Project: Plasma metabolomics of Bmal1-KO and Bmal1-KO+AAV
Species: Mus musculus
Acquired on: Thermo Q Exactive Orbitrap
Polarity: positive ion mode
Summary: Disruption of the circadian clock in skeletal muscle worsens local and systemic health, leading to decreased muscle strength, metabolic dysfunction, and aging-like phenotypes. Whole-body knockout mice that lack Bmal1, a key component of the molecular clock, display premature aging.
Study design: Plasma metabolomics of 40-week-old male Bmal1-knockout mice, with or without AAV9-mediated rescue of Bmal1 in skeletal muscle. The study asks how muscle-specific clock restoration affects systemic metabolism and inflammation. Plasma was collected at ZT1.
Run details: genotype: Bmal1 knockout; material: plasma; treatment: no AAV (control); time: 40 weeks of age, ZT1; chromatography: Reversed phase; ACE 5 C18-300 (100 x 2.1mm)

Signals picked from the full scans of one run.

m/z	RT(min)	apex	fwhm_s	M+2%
406.771	0.74	1.2e6	2	-
380.768	0.74	9.5e5	2	-
384.762	0.74	9.4e5	2	-
466.727	0.74	9.2e5	2	-
96.922	0.74	1.2e7	2	-
216.014	0.74	5.5e6	1	8
200.040	0.74	4.8e6	1	-
98.919	0.74	4.2e6	2	-
238.841	0.74	1.9e6	2	-
240.838	0.74	1.5e6	2	-
340.781	0.74	1.4e6	2	-
231.988	0.74	1.4e6	1	-
400.736	0.74	9.7e5	2	-
112.896	0.74	1.3e7	2	-
114.893	0.74	7.8e6	2	-
197.100	0.74	3.1e6	1	-
235.056	0.74	2.9e6	1	-
213.074	0.74	1.6e6	1	-
398.739	0.74	1.4e6	2	-
338.784	0.74	1.1e6	2	-
116.891	0.74	1.0e6	2	-
396.742	0.74	9.0e5	2	-
440.724	0.75	9.4e5	2	-
456.698	0.75	9.1e5	2	-
138.906	0.75	5.7e6	3	-
140.903	0.75	4.2e6	3	-
272.794	0.75	4.0e6	2	-
274.791	0.75	2.1e6	2	-
312.781	0.75	1.4e6	1	-
288.768	0.75	1.4e6	2	-
256.820	0.76	7.1e6	2	-
254.823	0.76	5.8e6	2	-
258.817	0.76	3.5e6	2	-
126.102	0.76	3.3e6	1	-
270.796	0.76	3.0e6	2	-
214.835	0.76	2.8e6	3	-
314.778	0.76	2.3e6	1	-
388.710	0.76	1.9e6	1	-
200.859	0.76	1.8e6	3	-
372.736	0.76	1.8e6	1	-
330.752	0.76	1.8e6	1	-
154.880	0.76	1.7e6	3	-
390.708	0.76	1.6e6	1	-
374.734	0.76	1.5e6	1	-
430.695	0.76	1.4e6	1	-
446.669	0.76	1.4e6	1	-
316.775	0.76	1.4e6	1	-
156.877	0.76	1.4e6	3	-
448.666	0.76	1.3e6	1	-
432.692	0.76	1.2e6	1	-
332.749	0.76	1.2e6	2	-
328.755	0.76	1.1e6	1	-
370.739	0.76	9.9e5	1	-
386.713	0.76	9.0e5	1	-
506.625	0.76	8.9e5	1	-
490.650	0.76	8.9e5	1	-
156.076	0.76	7.0e7	1	-
175.118	0.76	3.4e7	2	1
194.032	0.76	6.7e6	1	7
196.865	0.76	6.0e6	3	-
198.862	0.76	5.6e6	3	-
110.071	0.76	3.9e6	1	-
161.128	0.76	2.9e6	1	-
212.838	0.76	2.5e6	3	-
155.042	0.76	1.2e6	2	-
118.086	0.76	9.4e5	1	-
216.833	0.76	9.1e5	3	-
219.026	0.76	1.1e8	4	6
178.058	0.76	1.4e7	1	-
189.159	0.76	7.0e6	2	-
169.985	0.76	5.9e6	2	-
185.959	0.76	2.2e6	2	-
494.841	0.76	1.0e6	1	-
261.010	0.77	1.3e7	2	-
318.969	0.77	5.2e6	1	70
263.007	0.77	4.1e6	2	-
208.048	0.77	2.2e6	1	-
376.927	0.77	2.1e6	1	101
207.013	0.77	1.5e6	2	-
276.985	0.77	1.3e6	1	-
164.029	0.77	1.2e6	1	-
227.943	0.77	1.1e6	2	-
285.902	0.77	1.0e6	2	-
334.943	0.77	8.9e5	1	-
191.040	0.77	5.2e6	3	-
350.047	0.77	1.5e6	2	-
148.003	0.77	6.9e6	2	-
126.022	0.78	1.2e7	2	-
441.073	0.78	1.2e6	3	-
84.045	0.78	9.9e5	1	-
383.114	0.78	9.6e7	3	3
147.076	0.78	8.6e7	2	1
130.050	0.78	3.0e7	2	-
90.055	0.78	1.8e7	2	-
270.117	0.78	4.6e6	1	-
203.052	0.78	7.8e8	3	1
169.058	0.78	9.0e7	2	1
85.029	0.78	2.4e7	2	-
97.029	0.78	2.3e7	2	-
120.065	0.78	2.2e7	2	-
